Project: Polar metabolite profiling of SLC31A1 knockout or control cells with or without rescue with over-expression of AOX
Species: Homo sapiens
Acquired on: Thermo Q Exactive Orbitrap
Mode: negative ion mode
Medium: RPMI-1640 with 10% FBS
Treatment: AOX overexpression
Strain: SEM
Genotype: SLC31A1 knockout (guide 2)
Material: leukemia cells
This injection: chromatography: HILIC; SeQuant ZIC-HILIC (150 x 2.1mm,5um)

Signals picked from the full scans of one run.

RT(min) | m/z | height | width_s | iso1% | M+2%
0.58 | 117.019 | 2.6e5 | 7 | - | -
0.58 | 135.945 | 2.3e5 | 163 | - | -
0.72 | 117.019 | 2.5e5 | 7 | 6 | 6
0.96 | 135.030 | 4.4e5 | 40 | - | -
0.96 | 117.019 | 2.6e5 | 14 | - | -
1.11 | 80.965 | 4.8e5 | 14 | - | -
1.16 | 76.970 | 2.9e5 | 66 | - | -
1.45 | 332.175 | 1.4e5 | 9 | 35 | -
1.45 | 819.525 | 1.2e5 | 11 | 54 | -
1.45 | 865.511 | 1.0e5 | 6 | 53 | -
1.45 | 773.540 | 8.5e4 | 8 | - | -
1.45 | 867.525 | 7.8e4 | 6 | 42 | -
1.48 | 747.522 | 2.7e5 | 12 | - | -
1.48 | 775.556 | 1.3e5 | 9 | - | -
1.50 | 484.306 | 2.9e5 | 8 | 25 | -
1.50 | 534.303 | 9.3e4 | 6 | - | -
1.50 | 325.185 | 1.3e6 | 9 | 17 | -
1.50 | 654.305 | 9.8e5 | 9 | 34 | 5
1.50 | 883.541 | 6.6e5 | 11 | - | -
1.50 | 834.534 | 3.9e5 | 9 | 61 | -
1.50 | 838.568 | 2.5e5 | 9 | 44 | -
1.50 | 810.535 | 2.2e5 | 11 | - | -
1.50 | 863.572 | 2.0e5 | 10 | - | -
1.50 | 837.557 | 1.6e5 | 11 | - | -
1.50 | 812.550 | 1.6e5 | 9 | - | -
1.50 | 787.538 | 1.6e5 | 6 | - | -
1.50 | 98.398 | 1.1e5 | 9 | - | -
1.50 | 859.541 | 8.6e4 | 6 | - | -
1.50 | 913.585 | 8.0e4 | 9 | - | -
1.52 | 311.169 | 1.2e6 | 9 | - | -
1.52 | 339.201 | 2.8e5 | 8 | - | -
1.52 | 282.280 | 9.3e4 | 9 | - | -
1.52 | 298.943 | 8.4e4 | 4 | - | -
1.53 | 788.552 | 1.3e6 | 9 | 50 | -
1.53 | 836.552 | 3.6e5 | 9 | - | -
1.53 | 884.545 | 3.3e5 | 9 | - | -
1.53 | 265.148 | 2.4e5 | 9 | - | -
1.53 | 857.526 | 1.5e5 | 6 | - | -
1.53 | 862.561 | 1.4e5 | 9 | - | -
1.53 | 761.522 | 1.3e5 | 8 | - | -
1.53 | 285.271 | 1.1e5 | 9 | - | -
1.53 | 864.576 | 1.1e5 | 6 | - | -
1.53 | 344.979 | 1.0e5 | 23 | - | -
1.53 | 393.770 | 1.0e5 | 12 | 67 | -
1.53 | 285.263 | 7.7e4 | 4 | - | -
1.55 | 849.007 | 1.5e6 | 6 | - | -
1.55 | 276.988 | 8.8e5 | 9 | - | -
1.55 | 275.979 | 8.1e5 | 9 | - | -
1.55 | 766.547 | 8.1e5 | 28 | 58 | 27
1.55 | 297.154 | 7.8e5 | 9 | 19 | -
1.55 | 260.993 | 5.7e5 | 8 | - | -
1.55 | 420.034 | 5.4e5 | 10 | - | -
1.55 | 722.518 | 5.2e5 | 10 | 53 | -
1.55 | 224.003 | 5.1e5 | 6 | - | -
1.55 | 284.260 | 4.5e5 | 7 | - | -
1.55 | 764.530 | 4.3e5 | 9 | 72 | -
1.55 | 748.534 | 4.3e5 | 9 | 47 | -
1.55 | 786.535 | 4.1e5 | 9 | - | -
1.55 | 312.291 | 3.9e5 | 9 | 17 | -
1.55 | 742.543 | 3.6e5 | 48 | 37 | -
1.55 | 760.520 | 3.3e5 | 10 | - | -
1.55 | 861.557 | 2.9e5 | 10 | - | -
1.55 | 790.551 | 2.7e5 | 9 | 36 | -
1.55 | 312.172 | 2.3e5 | 8 | - | -
1.55 | 626.275 | 2.0e5 | 6 | - | -
1.55 | 108.003 | 1.9e5 | 6 | - | -
1.55 | 328.287 | 1.6e5 | 7 | - | -
1.55 | 341.061 | 1.5e5 | 6 | - | -
1.55 | 266.032 | 1.5e5 | 7 | - | -
1.55 | 225.010 | 1.4e5 | 7 | - | -
1.55 | 334.001 | 1.4e5 | 24 | - | -
1.55 | 434.310 | 1.3e5 | 7 | - | -
1.55 | 257.239 | 1.2e5 | 8 | - | -
1.55 | 289.024 | 1.1e5 | 7 | - | -
1.55 | 416.948 | 1.0e5 | 6 | - | -
1.55 | 945.363 | 1.0e5 | 6 | - | -
1.55 | 229.987 | 9.9e4 | 10 | - | -
1.55 | 120.999 | 9.8e4 | 6 | - | -
1.55 | 858.530 | 9.1e4 | 8 | - | -
1.55 | 316.011 | 8.8e4 | 12 | - | -
1.55 | 340.204 | 8.5e4 | 12 | - | -
1.55 | 253.217 | 8.3e4 | 12 | - | -
1.55 | 94.113 | 7.8e4 | 12 | - | -
1.57 | 364.988 | 1.5e6 | 9 | 16 | 14
1.57 | 248.080 | 3.2e5 | 10 | 40 | -
1.57 | 426.989 | 2.4e5 | 7 | - | -
1.57 | 269.249 | 2.4e5 | 9 | - | -
1.57 | 383.000 | 1.7e5 | 9 | - | -
1.57 | 318.999 | 1.7e5 | 9 | - | -
1.57 | 506.979 | 1.6e5 | 9 | - | -
1.57 | 363.978 | 1.3e5 | 11 | - | -
1.57 | 347.035 | 1.5e6 | 9 | 16 | -
1.57 | 265.029 | 1.0e6 | 7 | - | -
1.57 | 256.237 | 8.4e5 | 10 | - | -
1.57 | 180.013 | 7.8e5 | 10 | - | -
1.57 | 798.255 | 5.2e5 | 9 | - | -
1.57 | 850.007 | 5.2e5 | 6 | 41 | -
1.57 | 750.551 | 4.8e5 | 50 | 57 | -
1.57 | 259.984 | 4.6e5 | 7 | - | -
1.57 | 870.593 | 4.2e5 | 28 | 55 | -
1.57 | 391.025 | 4.2e5 | 9 | - | -
1.57 | 212.003 | 4.1e5 | 33 | - | -
1.57 | 168.966 | 3.3e5 | 10 | - | -
1.57 | 447.136 | 3.2e5 | 9 | 26 | -
1.57 | 305.019 | 3.1e5 | 6 | - | -
1.57 | 151.981 | 3.0e5 | 10 | - | -
1.57 | 842.563 | 2.9e5 | 21 | - | -
1.57 | 869.582 | 2.9e5 | 15 | - | -
1.57 | 485.992 | 2.8e5 | 8 | - | -
1.57 | 122.991 | 2.7e5 | 7 | - | -
1.57 | 241.218 | 2.4e5 | 4 | - | -
1.57 | 94.753 | 2.2e5 | 12 | - | -
1.57 | 185.969 | 2.1e5 | 45 | - | -
1.57 | 179.017 | 2.0e5 | 19 | - | -
1.57 | 105.751 | 2.0e5 | 13 | - | -
1.57 | 257.990 | 2.0e5 | 6 | - | -
1.57 | 896.608 | 1.9e5 | 12 | - | -
1.57 | 337.013 | 1.9e5 | 9 | - | -
1.57 | 746.517 | 1.6e5 | 10 | - | -
1.57 | 738.511 | 1.5e5 | 10 | - | -
1.57 | 892.576 | 1.5e5 | 13 | - | -
1.57 | 845.582 | 1.4e5 | 16 | - | -
1.57 | 828.580 | 1.4e5 | 10 | - | -
1.57 | 894.592 | 1.4e5 | 16 | - | -
1.57 | 336.328 | 1.4e5 | 13 | - | -
1.57 | 421.038 | 1.2e5 | 4 | - | -
1.57 | 277.991 | 1.1e5 | 17 | - | -
1.57 | 154.985 | 1.0e5 | 9 | - | -
1.57 | 289.980 | 1.0e5 | 6 | - | -
1.57 | 724.527 | 9.8e4 | 12 | - | -
1.57 | 239.129 | 8.9e4 | 16 | - | -
1.57 | 223.029 | 8.9e4 | 14 | - | -
1.57 | 536.505 | 7.8e4 | 8 | - | -
1.59 | 408.981 | 7.8e5 | 24 | 20 | 19
1.59 | 281.249 | 3.4e5 | 16 | - | -
1.59 | 426.997 | 2.7e5 | 7 | - | -
1.59 | 456.967 | 2.5e5 | 6 | - | -
1.59 | 336.019 | 2.3e5 | 7 | - | -
1.59 | 290.991 | 1.9e5 | 9 | - | -
1.59 | 388.062 | 1.2e5 | 8 | - | -
1.60 | 868.578 | 4.4e5 | 15 | - | -
1.60 | 843.567 | 1.6e5 | 16 | - | -
1.60 | 352.981 | 1.6e5 | 12 | - | -
1.60 | 698.563 | 1.0e5 | 12 | - | -
1.60 | 288.016 | 9.4e4 | 4 | - | -
1.60 | 225.928 | 8.8e4 | 13 | - | -
1.60 | 740.527 | 7.8e4 | 6 | - | -
1.62 | 293.176 | 1.4e6 | 18 | 20 | -
1.62 | 378.957 | 4.6e5 | 17 | - | -
1.62 | 818.561 | 5.4e5 | 24 | - | -
1.62 | 227.202 | 3.1e5 | 28 | - | -
1.62 | 274.003 | 1.8e5 | 9 | - | -
1.62 | 866.561 | 1.2e5 | 12 | - | -
1.62 | 832.575 | 9.9e4 | 6 | - | -
1.62 | 269.212 | 9.4e4 | 12 | - | -
1.62 | 699.566 | 8.8e4 | 3 | - | -
1.62 | 379.212 | 8.8e4 | 8 | - | -
1.62 | 153.990 | 8.6e4 | 15 | - | -
1.64 | 239.060 | 1.3e5 | 9 | - | -
1.65 | 846.594 | 1.0e6 | 40 | - | -
1.65 | 792.545 | 8.6e5 | 22 | - | -
1.65 | 309.171 | 6.3e5 | 16 | 19 | -
1.65 | 819.564 | 2.8e5 | 21 | - | -
1.65 | 844.578 | 2.7e5 | 22 | - | -
1.65 | 822.583 | 2.5e5 | 31 | - | -
1.65 | 804.582 | 1.1e5 | 24 | - | -
1.65 | 749.539 | 1.0e5 | 6 | - | -
1.65 | 269.140 | 9.9e4 | 22 | - | -
1.67 | 821.580 | 7.3e5 | 43 | - | -
1.67 | 80.965 | 5.7e5 | 106 | - | -
1.67 | 793.548 | 3.6e5 | 18 | 56 | -
1.67 | 854.600 | 1.4e5 | 18 | - | -
1.67 | 233.155 | 1.1e5 | 33 | - | -
1.67 | 71.014 | 1.0e5 | 10 | - | -
1.67 | 154.003 | 1.0e5 | 7 | - | -
1.67 | 156.001 | 7.2e4 | 22 | - | -
1.69 | 528.273 | 1.7e5 | 11 | - | -
1.70 | 820.576 | 1.6e6 | 40 | - | -
1.70 | 226.029 | 1.4e5 | 10 | - | -
1.70 | 774.549 | 1.1e5 | 34 | - | -
1.70 | 761.551 | 9.5e4 | 10 | - | -
1.70 | 114.020 | 8.9e4 | 16 | - | -
1.70 | 112.999 | 8.8e4 | 42 | - | -
1.72 | 336.013 | 1.0e5 | 6 | - | -
1.72 | 765.574 | 7.6e4 | 15 | - | -
1.75 | 763.567 | 6.6e5 | 24 | 40 | -
1.75 | 847.598 | 5.2e5 | 40 | - | -
1.75 | 806.597 | 1.7e5 | 36 | - | -
1.75 | 584.359 | 1.5e5 | 10 | - | -
1.75 | 778.567 | 1.3e5 | 12 | - | -
1.75 | 716.528 | 1.1e5 | 46 | - | -
1.75 | 861.619 | 9.0e4 | 12 | - | -
1.75 | 616.475 | 8.2e4 | 4 | - | -
1.75 | 835.538 | 7.5e4 | 7 | - | -
1.75 | 145.051 | 7.4e4 | 10 | - | -
1.75 | 91.178 | 7.2e4 | 9 | - | -
1.77 | 795.563 | 9.6e4 | 12 | - | -
1.80 | 135.030 | 4.1e5 | 6 | - | -
1.82 | 776.565 | 1.2e5 | 19 | - | -
1.82 | 154.003 | 1.2e5 | 10 | - | -
1.82 | 157.051 | 9.8e4 | 21 | - | -
1.82 | 786.535 | 8.7e4 | 6 | - | -
1.82 | 297.048 | 8.6e4 | 43 | - | -
1.82 | 161.036 | 8.4e4 | 7 | - | -
1.84 | 426.994 | 1.5e5 | 6 | - | -
1.84 | 556.327 | 8.0e4 | 10 | - | -
1.85 | 349.978 | 2.4e5 | 15 | - | -
1.85 | 393.022 | 1.9e5 | 22 | - | -
1.85 | 154.996 | 1.4e5 | 13 | - | -
1.85 | 332.975 | 1.1e5 | 12 | - | -
1.85 | 108.003 | 1.1e5 | 12 | - | -
1.85 | 236.484 | 8.2e4 | 9 | - | -
1.85 | 700.533 | 7.6e4 | 28 | - | -
1.85 | 153.031 | 7.6e4 | 30 | - | -
1.86 | 549.960 | 8.1e5 | 19 | 26 | 9
1.86 | 457.975 | 1.2e5 | 13 | - | -
1.86 | 378.813 | 1.1e5 | 14 | - | -
1.86 | 378.942 | 1.1e5 | 12 | - | -
1.87 | 350.985 | 1.9e5 | 25 | - | -
1.87 | 205.160 | 1.8e5 | 48 | - | -
1.87 | 458.971 | 1.7e5 | 13 | - | -
1.87 | 251.483 | 1.2e5 | 3 | - | -
1.87 | 106.996 | 9.8e4 | 10 | - | -
1.87 | 248.582 | 9.8e4 | 4 | - | -
1.87 | 336.012 | 8.0e4 | 12 | - | -
1.89 | 456.973 | 3.8e5 | 19 | - | -
1.89 | 226.181 | 1.4e5 | 29 | - | -
1.89 | 790.549 | 8.3e4 | 21 | - | -
1.89 | 834.590 | 8.0e4 | 15 | - | -
1.89 | 249.150 | 7.8e4 | 26 | - | -
1.89 | 850.615 | 7.7e4 | 21 | - | -
1.89 | 172.958 | 7.2e4 | 6 | - | -
1.92 | 548.966 | 5.1e5 | 18 | - | -
1.92 | 258.008 | 1.9e5 | 7 | - | -
1.92 | 185.155 | 1.5e5 | 54 | - | -
1.92 | 745.562 | 1.5e5 | 46 | - | -
1.92 | 422.764 | 9.9e4 | 4 | - | -
1.92 | 639.902 | 8.9e4 | 27 | - | -
1.92 | 153.990 | 8.2e4 | 21 | - | -
1.92 | 154.996 | 7.7e4 | 6 | - | -
1.94 | 143.108 | 6.7e5 | 13 | - | -
1.94 | 158.127 | 1.7e5 | 43 | - | -
1.94 | 354.963 | 1.6e5 | 15 | - | -
1.94 | 498.289 | 1.1e5 | 26 | - | -
1.97 | 131.035 | 8.3e4 | 36 | - | -
1.97 | 149.010 | 7.4e4 | 22 | - | -
1.99 | 157.124 | 1.6e6 | 49 | - | -
1.99 | 135.030 | 3.9e5 | 9 | - | -
1.99 | 874.623 | 8.1e4 | 22 | - | -
1.99 | 376.973 | 7.4e4 | 12 | - | -
2.01 | 333.092 | 6.2e5 | 28 | - | -
2.01 | 279.045 | 4.3e5 | 18 | 11 | -
2.01 | 426.990 | 1.3e5 | 24 | - | -
2.01 | 336.017 | 1.0e5 | 9 | - | -
2.02 | 192.049 | 9.4e5 | 27 | - | -
2.02 | 171.139 | 6.1e5 | 52 | - | -
2.02 | 165.041 | 4.2e5 | 46 | - | -
2.02 | 212.012 | 1.7e5 | 19 | - | -
2.02 | 153.992 | 1.2e5 | 18 | - | -
2.02 | 116.929 | 9.7e4 | 25 | - | -
2.02 | 198.954 | 7.7e4 | 10 | - | -
2.04 | 379.073 | 7.2e4 | 21 | - | -
2.04 | 143.108 | 9.8e5 | 7 | 9 | -
2.04 | 289.102 | 2.0e5 | 28 | 21 | -
2.04 | 334.095 | 1.5e5 | 15 | - | -
2.04 | 770.060 | 1.2e5 | 12 | - | -
2.04 | 221.082 | 8.3e4 | 10 | - | -
2.04 | 154.004 | 7.9e4 | 7 | - | -
2.04 | 163.077 | 7.6e4 | 9 | - | -
2.06 | 323.035 | 1.1e5 | 16 | - | -
2.07 | 242.176 | 1.1e6 | 19 | - | -
2.07 | 209.009 | 2.8e5 | 15 | - | -
2.07 | 197.996 | 1.7e5 | 16 | - | -
2.07 | 413.064 | 1.1e5 | 8 | - | -
2.07 | 199.983 | 8.7e4 | 12 | - | -
2.07 | 344.979 | 7.6e4 | 22 | - | -
2.09 | 347.054 | 2.0e5 | 22 | - | -
2.09 | 272.063 | 1.8e5 | 15 | 17 | -
2.09 | 378.024 | 1.5e5 | 16 | - | -
2.09 | 284.050 | 7.4e4 | 9 | - | -
2.09 | 135.030 | 4.2e5 | 10 | - | -
2.09 | 243.180 | 1.8e5 | 15 | - | -
2.09 | 185.119 | 1.0e5 | 19 | - | -
2.09 | 142.999 | 7.6e4 | 28 | - | -
2.12 | 346.051 | 1.5e6 | 22 | - | -
2.12 | 147.020 | 8.3e5 | 4 | - | -
2.12 | 302.061 | 7.7e5 | 23 | - | -
2.12 | 457.054 | 4.3e5 | 9 | 25 | 12
2.12 | 268.073 | 1.9e5 | 9 | - | -
2.12 | 295.898 | 1.6e5 | 13 | - | -
2.12 | 136.040 | 1.3e5 | 79 | - | -
2.12 | 350.015 | 1.3e5 | 13 | - | -
2.12 | 182.038 | 1.3e5 | 22 | - | -
2.12 | 393.982 | 1.3e5 | 16 | - | -
2.12 | 850.616 | 9.4e4 | 9 | - | -
2.12 | 154.996 | 9.3e4 | 16 | - | -
2.12 | 254.052 | 8.9e4 | 13 | - | -
2.12 | 378.811 | 7.9e4 | 3 | - | -
2.12 | 422.765 | 7.5e4 | 10 | - | -
2.14 | 129.092 | 9.4e5 | 22 | - | -
2.14 | 848.609 | 6.0e5 | 57 | 55 | -
2.14 | 71.890 | 1.9e5 | 10 | - | -
2.14 | 122.991 | 1.4e5 | 12 | - | -
2.14 | 153.992 | 1.4e5 | 7 | - | -
2.14 | 448.307 | 1.3e5 | 15 | - | -
2.14 | 153.023 | 1.2e5 | 12 | - | -
2.14 | 752.562 | 1.2e5 | 33 | - | -
2.14 | 303.064 | 1.1e5 | 21 | - | -
2.14 | 185.987 | 8.8e4 | 13 | - | -
2.14 | 154.088 | 8.6e4 | 28 | - | -
2.14 | 561.970 | 7.7e4 | 9 | - | -
2.14 | 151.010 | 7.7e4 | 16 | - | -
2.14 | 334.002 | 7.6e4 | 8 | - | -
2.16 | 648.986 | 6.7e5 | 18 | 35 | 9
2.17 | 178.983 | 3.3e5 | 6 | - | -
2.17 | 148.987 | 3.2e5 | 6 | - | -
2.17 | 228.161 | 1.6e5 | 10 | - | -
2.17 | 213.186 | 1.1e5 | 34 | - | -
2.17 | 482.254 | 1.0e5 | 33 | - | -
2.17 | 87.045 | 9.9e4 | 49 | - | -
2.17 | 156.013 | 9.0e4 | 6 | - | -
2.17 | 84.009 | 8.1e4 | 9 | - | -
2.17 | 177.092 | 8.1e4 | 16 | - | -
2.19 | 744.559 | 3.4e5 | 46 | - | -
2.19 | 163.077 | 9.9e4 | 15 | - | -
2.22 | 182.046 | 4.3e5 | 10 | - | -
2.22 | 148.988 | 3.4e5 | 7 | - | -
2.22 | 213.964 | 1.6e5 | 12 | - | -
2.22 | 123.010 | 1.4e5 | 9 | - | -
2.22 | 143.980 | 1.2e5 | 10 | - | -
2.22 | 168.984 | 1.0e5 | 15 | - | -
2.22 | 668.971 | 8.5e4 | 22 | - | -
2.22 | 127.999 | 7.5e4 | 7 | - | -
2.24 | 277.029 | 1.5e5 | 10 | - | -
2.24 | 125.988 | 1.3e6 | 10 | - | -
2.24 | 647.991 | 1.3e6 | 13 | - | -
2.24 | 199.976 | 1.3e6 | 12 | 11 | 31
2.24 | 126.996 | 1.0e6 | 9 | - | -
2.24 | 178.984 | 3.6e5 | 12 | - | -
2.24 | 127.985 | 3.6e5 | 15 | - | -
2.24 | 128.993 | 2.8e5 | 10 | - | -
2.24 | 236.002 | 2.8e5 | 7 | - | -
2.24 | 503.980 | 1.9e5 | 9 | 23 | -
2.24 | 141.092 | 1.0e5 | 10 | - | -
2.24 | 318.986 | 8.9e4 | 9 | - | -
2.24 | 172.958 | 8.1e4 | 7 | - | -
2.24 | 207.012 | 7.9e4 | 9 | - | -
2.27 | 151.005 | 3.7e5 | 15 | - | -
2.27 | 177.031 | 3.5e5 | 35 | - | -
2.27 | 141.983 | 3.3e5 | 10 | - | -
2.27 | 197.013 | 3.1e5 | 10 | - | -
2.27 | 162.039 | 1.7e5 | 9 | - | -
2.27 | 176.028 | 1.4e5 | 57 | - | -
2.27 | 223.980 | 1.1e5 | 51 | - | -
2.27 | 199.009 | 9.6e4 | 10 | - | -
2.27 | 312.996 | 9.5e4 | 6 | - | -
2.29 | 661.058 | 8.5e5 | 6 | 35 | 17
2.29 | 421.017 | 8.2e4 | 6 | - | -
2.29 | 115.076 | 1.3e6 | 15 | - | -
2.29 | 129.056 | 1.3e6 | 12 | 8 | -
2.29 | 475.111 | 5.1e5 | 4 | 19 | -
2.29 | 137.063 | 1.7e5 | 15 | - | -
2.29 | 259.034 | 1.3e5 | 12 | - | -
2.29 | 185.119 | 1.1e5 | 26 | - | -
2.29 | 201.113 | 9.9e4 | 34 | - | -
2.29 | 482.757 | 8.6e4 | 4 | - | -
2.29 | 748.535 | 8.2e4 | 6 | - | -
2.29 | 119.025 | 7.9e4 | 7 | - | -
2.29 | 225.981 | 7.5e4 | 4 | - | -
2.31 | 497.093 | 9.9e4 | 7 | - | -
2.32 | 149.036 | 1.4e6 | 35 | 7 | -
2.32 | 151.051 | 6.0e5 | 12 | - | -
2.32 | 136.054 | 4.4e5 | 10 | - | -
2.32 | 107.061 | 4.0e5 | 9 | - | -
2.32 | 133.041 | 3.3e5 | 24 | - | -
2.32 | 93.035 | 2.8e5 | 36 | - | -
2.32 | 137.024 | 2.5e5 | 15 | - | -
2.32 | 183.103 | 1.1e5 | 27 | - | -
2.32 | 112.040 | 8.9e4 | 7 | - | -
2.34 | 229.024 | 7.2e4 | 12 | - | -
2.34 | 381.981 | 2.4e5 | 10 | - | -
2.34 | 123.010 | 1.8e5 | 10 | - | -
2.34 | 167.046 | 1.2e5 | 24 | - | -
2.34 | 182.987 | 1.1e5 | 15 | - | -
2.37 | 178.984 | 4.4e5 | 9 | - | -
2.37 | 413.943 | 1.0e5 | 14 | - | -
2.39 | 148.988 | 3.4e5 | 13 | - | -
2.39 | 151.001 | 1.8e5 | 18 | - | -
2.39 | 148.946 | 1.6e5 | 22 | - | -
2.39 | 96.977 | 1.5e5 | 49 | - | -
2.39 | 150.998 | 1.2e5 | 18 | - | -
2.39 | 435.033 | 1.0e5 | 5 | - | -
2.39 | 89.027 | 1.0e5 | 35 | - | -
2.39 | 306.967 | 8.2e4 | 18 | - | -
2.39 | 114.056 | 8.0e4 | 8 | - | -
2.39 | 199.982 | 7.7e4 | 8 | - | -
2.39 | 116.035 | 7.7e4 | 16 | - | -
2.42 | 178.929 | 1.6e5 | 18 | - | -
2.42 | 173.119 | 1.3e5 | 24 | - | -
2.42 | 146.025 | 1.0e5 | 36 | - | -
